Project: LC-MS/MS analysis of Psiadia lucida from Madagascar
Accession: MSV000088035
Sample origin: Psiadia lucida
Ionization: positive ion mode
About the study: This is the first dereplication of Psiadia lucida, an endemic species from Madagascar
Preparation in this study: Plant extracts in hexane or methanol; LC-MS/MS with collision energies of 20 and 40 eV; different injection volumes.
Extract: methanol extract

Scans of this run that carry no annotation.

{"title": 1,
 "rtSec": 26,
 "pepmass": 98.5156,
 "peaks": [[55.934, 100], [56.965, 84], [57.935, 17], [62.990, 27], [72.937, 15], [77.988, 10], [81.937, 9], [86.994, 23], [90.948, 22], [95.021, 8]]}

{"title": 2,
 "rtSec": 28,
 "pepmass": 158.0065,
 "peaks": [[55.934, 21], [56.965, 5], [71.929, 4], [72.937, 8], [74.931, 7], [90.947, 8], [97.008, 100], [108.958, 45], [125.961, 12], [126.969, 20]]}

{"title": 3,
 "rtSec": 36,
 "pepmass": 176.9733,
 "peaks": [[56.965, 71], [74.931, 14], [91.054, 100], [92.901, 14], [97.008, 44], [108.958, 19], [115.054, 60], [126.969, 14], [146.933, 25], [174.986, 15]]}

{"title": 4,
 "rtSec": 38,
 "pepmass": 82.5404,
 "peaks": [[54.938, 8], [55.934, 48], [56.965, 100], [58.998, 18], [59.999, 9], [62.990, 8], [71.952, 16], [74.974, 6], [77.008, 30], [79.005, 7]]}

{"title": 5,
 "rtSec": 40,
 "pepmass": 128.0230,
 "peaks": [[55.934, 21], [56.965, 80], [71.952, 29], [89.963, 6], [97.007, 100], [107.973, 9], [110.996, 6], [123.014, 9], [125.962, 5], [125.984, 26]]}

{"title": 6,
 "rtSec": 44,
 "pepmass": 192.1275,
 "peaks": [[56.965, 27], [58.065, 65], [59.073, 45], [62.929, 90], [64.927, 37], [98.950, 35], [107.049, 39], [118.086, 45], [121.966, 100], [123.965, 40]]}

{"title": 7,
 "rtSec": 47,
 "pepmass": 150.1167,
 "peaks": [[45.034, 9], [56.965, 100], [69.034, 8], [71.952, 10], [92.986, 10], [95.019, 9], [97.008, 31], [110.996, 8], [121.035, 10], [123.014, 21]]}

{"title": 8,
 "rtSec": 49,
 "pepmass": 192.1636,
 "peaks": [[55.054, 9], [56.050, 27], [58.065, 17], [59.049, 100], [62.929, 12], [68.049, 8], [70.065, 29], [79.054, 11], [81.070, 7], [98.096, 43]]}

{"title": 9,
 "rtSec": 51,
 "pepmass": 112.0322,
 "peaks": [[55.934, 49], [56.965, 14], [57.935, 10], [72.937, 14], [90.948, 15], [99.948, 10], [108.958, 100]]}

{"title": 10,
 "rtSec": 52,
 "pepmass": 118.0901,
 "peaks": [[55.935, 11], [56.965, 44], [57.935, 15], [58.065, 100], [62.990, 24], [77.987, 8], [86.993, 17], [97.007, 43], [108.958, 15], [115.006, 11]]}

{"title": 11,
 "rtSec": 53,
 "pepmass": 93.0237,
 "peaks": [[51.023, 29], [53.003, 6], [56.965, 100], [57.935, 21], [58.998, 14], [59.930, 6], [62.929, 13], [62.989, 7], [77.009, 8], [79.006, 6]]}

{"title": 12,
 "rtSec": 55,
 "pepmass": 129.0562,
 "peaks": [[45.034, 5], [55.934, 16], [56.050, 12], [56.965, 25], [58.065, 57], [70.065, 6], [85.076, 4], [97.008, 100], [108.958, 4], [125.961, 10]]}

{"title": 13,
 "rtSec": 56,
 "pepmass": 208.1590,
 "peaks": [[56.965, 88], [59.049, 80], [70.065, 34], [84.959, 45], [97.008, 34], [98.976, 29], [138.992, 100], [146.118, 33], [153.008, 56], [174.986, 63]]}

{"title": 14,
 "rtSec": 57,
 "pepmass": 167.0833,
 "peaks": [[56.965, 100], [71.952, 36], [84.960, 42], [89.962, 8], [102.970, 11], [107.973, 14], [110.996, 9], [120.981, 21], [125.984, 23], [138.991, 94]]}

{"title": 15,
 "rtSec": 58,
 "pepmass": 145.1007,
 "peaks": [[56.049, 26], [56.965, 54], [58.065, 100], [59.073, 21], [62.929, 83], [64.927, 35], [70.065, 31], [97.007, 46], [98.950, 28], [99.092, 31]]}

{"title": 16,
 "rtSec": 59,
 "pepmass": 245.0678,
 "peaks": [[56.965, 85], [98.975, 52], [110.976, 85], [128.986, 44], [146.996, 48], [149.012, 44], [153.008, 100], [165.007, 97], [167.022, 54], [193.003, 83]]}

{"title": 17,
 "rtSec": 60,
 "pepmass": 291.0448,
 "peaks": [[56.965, 33], [98.975, 39], [110.974, 22], [146.996, 21], [153.007, 83], [165.006, 83], [167.023, 25], [174.992, 26], [193.002, 100], [211.013, 32]]}

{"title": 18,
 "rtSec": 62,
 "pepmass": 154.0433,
 "peaks": [[53.039, 13], [56.965, 100], [71.953, 12], [74.931, 10], [97.007, 11], [106.963, 10], [108.958, 46], [125.961, 17], [126.969, 26], [136.953, 11]]}

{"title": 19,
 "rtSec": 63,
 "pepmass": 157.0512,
 "peaks": [[55.934, 17], [56.965, 10], [70.065, 5], [72.937, 7], [74.930, 4], [90.947, 7], [97.008, 100], [108.958, 35], [125.962, 11], [126.969, 22]]}

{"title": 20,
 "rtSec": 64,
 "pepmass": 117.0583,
 "peaks": [[55.934, 29], [56.050, 13], [56.965, 89], [58.065, 100], [67.934, 9], [74.930, 10], [95.018, 12], [97.008, 68], [97.984, 9], [108.958, 34]]}

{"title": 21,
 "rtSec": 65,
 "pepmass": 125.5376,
 "peaks": [[53.039, 6], [55.934, 15], [56.965, 100], [71.952, 36], [84.960, 6], [88.978, 10], [97.984, 9], [107.972, 13], [108.958, 9], [110.997, 10]]}

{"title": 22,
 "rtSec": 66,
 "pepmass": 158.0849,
 "peaks": [[55.934, 17], [56.965, 11], [70.065, 4], [72.937, 5], [74.931, 6], [90.947, 7], [97.008, 100], [108.958, 39], [125.961, 12], [126.969, 17]]}

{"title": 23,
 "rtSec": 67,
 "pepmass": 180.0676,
 "peaks": [[56.942, 24], [56.965, 75], [91.054, 100], [106.963, 13], [108.958, 96], [115.054, 71], [126.969, 44], [131.974, 15], [136.953, 13], [174.984, 28]]}

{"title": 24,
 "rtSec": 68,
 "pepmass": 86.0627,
 "peaks": [[53.939, 12], [55.935, 31], [56.965, 100], [57.935, 6], [71.952, 38], [74.975, 6], [78.974, 6], [79.974, 7]]}

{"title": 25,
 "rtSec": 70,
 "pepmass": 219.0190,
 "peaks": [[55.054, 12], [56.965, 100], [71.952, 11], [84.959, 15], [98.975, 32], [110.996, 13], [134.996, 23], [138.991, 33], [153.007, 58], [167.021, 14]]}

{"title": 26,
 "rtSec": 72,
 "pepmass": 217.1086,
 "peaks": [[56.965, 100], [84.959, 25], [91.055, 35], [92.900, 27], [98.975, 33], [138.991, 50], [146.934, 28], [153.007, 65], [166.954, 24], [194.945, 21]]}

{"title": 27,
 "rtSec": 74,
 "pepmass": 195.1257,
 "peaks": [[45.033, 49], [53.038, 33], [56.965, 60], [74.931, 30], [91.054, 53], [107.049, 100], [135.045, 26], [136.953, 24], [138.991, 27], [174.985, 29]]}

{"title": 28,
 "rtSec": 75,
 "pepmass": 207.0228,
 "peaks": [[56.965, 82], [84.960, 57], [91.054, 22], [92.986, 17], [108.957, 17], [110.996, 20], [120.980, 17], [138.991, 100], [174.985, 72], [204.945, 19]]}

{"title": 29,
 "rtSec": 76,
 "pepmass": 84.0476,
 "peaks": [[54.035, 5], [55.934, 35], [56.935, 6], [56.965, 100], [71.952, 18], [74.975, 6], [79.974, 7]]}

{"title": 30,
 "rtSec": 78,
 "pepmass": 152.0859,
 "peaks": [[53.038, 35], [56.965, 100], [80.050, 35], [91.054, 29], [97.008, 48], [108.958, 39], [116.966, 26], [123.014, 74], [125.983, 20], [135.056, 28]]}

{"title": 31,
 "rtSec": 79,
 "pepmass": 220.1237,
 "peaks": [[56.965, 100], [67.054, 20], [84.959, 42], [91.054, 27], [98.975, 25], [110.997, 18], [120.030, 20], [134.997, 27], [138.992, 97], [153.006, 44]]}

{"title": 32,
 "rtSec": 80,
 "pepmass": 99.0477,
 "peaks": [[55.934, 90], [56.965, 100], [57.935, 16], [62.990, 59], [72.937, 13], [77.987, 12], [86.993, 15], [90.948, 23], [92.987, 13], [97.007, 36]]}

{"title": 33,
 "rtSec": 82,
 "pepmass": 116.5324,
 "peaks": [[55.935, 58], [56.049, 7], [56.965, 23], [58.065, 64], [72.937, 12], [74.931, 10], [90.948, 11], [97.007, 35], [108.958, 100], [109.960, 7]]}

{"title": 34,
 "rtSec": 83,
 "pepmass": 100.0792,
 "peaks": [[55.935, 60], [56.049, 16], [56.965, 100], [57.935, 10], [62.990, 31], [72.937, 8], [86.993, 20], [90.948, 10], [92.985, 15], [97.008, 42]]}

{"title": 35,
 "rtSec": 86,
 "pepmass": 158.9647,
 "peaks": [[55.934, 20], [56.965, 9], [70.065, 11], [72.937, 7], [74.930, 6], [90.947, 8], [97.008, 100], [108.959, 33], [125.961, 11], [126.969, 20]]}

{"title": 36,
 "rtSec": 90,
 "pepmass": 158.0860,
 "peaks": [[55.934, 19], [56.965, 9], [70.065, 13], [72.937, 6], [74.931, 6], [90.948, 7], [97.008, 100], [108.958, 41], [125.961, 10], [126.969, 21]]}

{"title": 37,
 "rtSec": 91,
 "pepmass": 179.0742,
 "peaks": [[56.965, 73], [65.039, 9], [84.959, 12], [91.054, 100], [97.007, 11], [106.963, 11], [108.959, 14], [110.996, 11], [115.054, 64], [174.985, 31]]}

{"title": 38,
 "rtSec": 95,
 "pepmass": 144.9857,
 "peaks": [[56.050, 31], [56.965, 50], [62.929, 100], [64.927, 49], [70.065, 27], [71.952, 17], [97.008, 64], [98.950, 36], [99.092, 34], [100.948, 23]]}

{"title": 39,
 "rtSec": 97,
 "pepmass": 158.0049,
 "peaks": [[55.935, 19], [56.965, 8], [72.937, 7], [74.931, 7], [78.997, 5], [90.947, 6], [97.007, 100], [108.958, 28], [125.961, 11], [126.969, 15]]}

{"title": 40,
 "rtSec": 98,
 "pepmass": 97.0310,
 "peaks": [[55.934, 89], [56.965, 100], [57.936, 18], [62.990, 10], [72.937, 14], [74.975, 11], [78.010, 23], [86.993, 18], [90.948, 22], [95.018, 51]]}

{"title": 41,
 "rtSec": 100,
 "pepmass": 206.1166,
 "peaks": [[56.965, 77], [84.959, 48], [91.054, 28], [97.007, 17], [108.958, 11], [110.997, 11], [120.981, 29], [125.985, 14], [138.991, 100], [174.985, 59]]}

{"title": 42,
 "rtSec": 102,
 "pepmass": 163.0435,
 "peaks": [[56.965, 97], [89.037, 34], [91.054, 46], [97.008, 48], [108.958, 33], [116.967, 100], [120.044, 29], [120.981, 25], [125.982, 23], [138.992, 53]]}

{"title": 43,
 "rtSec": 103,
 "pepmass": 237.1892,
 "peaks": [[55.054, 31], [55.935, 29], [56.965, 89], [58.960, 100], [84.960, 24], [91.054, 25], [137.024, 22], [138.991, 58], [203.937, 63], [204.947, 44]]}

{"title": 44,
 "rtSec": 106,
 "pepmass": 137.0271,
 "peaks": [[53.039, 48], [55.018, 53], [55.935, 19], [56.965, 100], [65.038, 34], [81.033, 21], [91.054, 64], [97.007, 23], [110.996, 12], [116.966, 25]]}

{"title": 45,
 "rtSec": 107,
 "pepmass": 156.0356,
 "peaks": [[53.039, 9], [55.018, 10], [55.934, 9], [56.965, 48], [65.038, 15], [81.033, 13], [97.008, 100], [108.958, 21], [126.969, 12], [137.035, 7]]}

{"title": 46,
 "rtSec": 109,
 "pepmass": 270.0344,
 "peaks": [[56.965, 69], [58.960, 20], [84.960, 75], [91.054, 40], [105.070, 21], [120.980, 22], [137.022, 38], [138.992, 100], [203.023, 25], [247.010, 19]]}

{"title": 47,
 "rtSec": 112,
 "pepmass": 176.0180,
 "peaks": [[55.934, 12], [56.965, 90], [91.054, 100], [92.900, 22], [97.007, 53], [108.959, 20], [115.054, 29], [126.969, 12], [138.990, 16], [146.932, 28]]}

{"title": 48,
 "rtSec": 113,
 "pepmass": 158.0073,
 "peaks": [[55.934, 20], [56.965, 7], [70.065, 5], [72.937, 7], [74.931, 7], [90.948, 7], [97.007, 100], [108.958, 37], [125.961, 12], [126.969, 17]]}

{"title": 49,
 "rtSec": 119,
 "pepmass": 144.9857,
 "peaks": [[56.050, 41], [56.965, 39], [62.929, 100], [64.927, 43], [70.065, 25], [97.007, 59], [98.950, 28], [99.003, 16], [99.091, 30], [138.992, 13]]}

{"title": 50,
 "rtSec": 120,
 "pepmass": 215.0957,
 "peaks": [[56.964, 67], [84.960, 37], [90.903, 59], [91.054, 22], [92.901, 25], [120.980, 27], [138.992, 100], [144.935, 62], [146.932, 23], [174.984, 21]]}

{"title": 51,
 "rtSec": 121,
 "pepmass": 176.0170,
 "peaks": [[53.038, 14], [56.965, 72], [91.054, 100], [92.901, 24], [97.008, 58], [108.959, 23], [115.054, 44], [126.969, 17], [138.992, 18], [146.932, 24]]}

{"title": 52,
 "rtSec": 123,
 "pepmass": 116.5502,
 "peaks": [[55.934, 64], [56.965, 100], [57.935, 9], [58.065, 67], [72.936, 9], [74.932, 13], [90.947, 23], [97.007, 52], [108.958, 93], [110.997, 10]]}

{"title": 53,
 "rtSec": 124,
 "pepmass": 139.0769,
 "peaks": [[55.935, 21], [56.942, 14], [56.965, 100], [80.945, 19], [91.055, 16], [92.986, 12], [108.958, 39], [116.966, 73], [126.969, 33], [131.953, 12]]}

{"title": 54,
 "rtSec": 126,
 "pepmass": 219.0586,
 "peaks": [[56.965, 100], [79.054, 15], [81.070, 18], [84.959, 30], [91.054, 42], [98.975, 19], [105.070, 26], [110.996, 20], [138.991, 44], [153.007, 41]]}

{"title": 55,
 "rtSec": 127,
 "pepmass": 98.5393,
 "peaks": [[55.935, 100], [56.965, 85], [57.935, 24], [59.930, 11], [62.990, 76], [77.987, 14], [81.937, 11], [86.993, 30], [90.946, 26], [97.006, 14]]}

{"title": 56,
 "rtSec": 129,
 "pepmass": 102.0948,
 "peaks": [[55.934, 10], [56.965, 100], [57.935, 6], [59.931, 6], [62.989, 19], [86.993, 11], [87.980, 5], [92.987, 6], [95.998, 7], [97.008, 50]]}

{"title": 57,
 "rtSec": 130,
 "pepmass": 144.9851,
 "peaks": [[56.050, 45], [56.965, 59], [62.929, 100], [64.927, 42], [70.065, 24], [97.007, 65], [98.950, 35], [99.003, 20], [99.091, 26], [138.991, 19]]}

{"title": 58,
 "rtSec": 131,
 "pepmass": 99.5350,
 "peaks": [[44.979, 16], [55.934, 57], [56.965, 100], [57.934, 28], [62.989, 34], [72.937, 12], [77.989, 11], [86.993, 16], [90.948, 17], [97.006, 36]]}

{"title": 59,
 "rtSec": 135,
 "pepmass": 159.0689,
 "peaks": [[55.934, 17], [56.965, 10], [70.065, 5], [72.937, 6], [74.931, 7], [90.947, 5], [97.008, 100], [108.958, 28], [125.961, 11], [126.969, 15]]}

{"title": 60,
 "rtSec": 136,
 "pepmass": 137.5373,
 "peaks": [[53.039, 13], [55.934, 16], [56.965, 69], [65.039, 50], [79.021, 13], [91.055, 100], [97.007, 30], [108.958, 15], [116.967, 49], [131.954, 14]]}
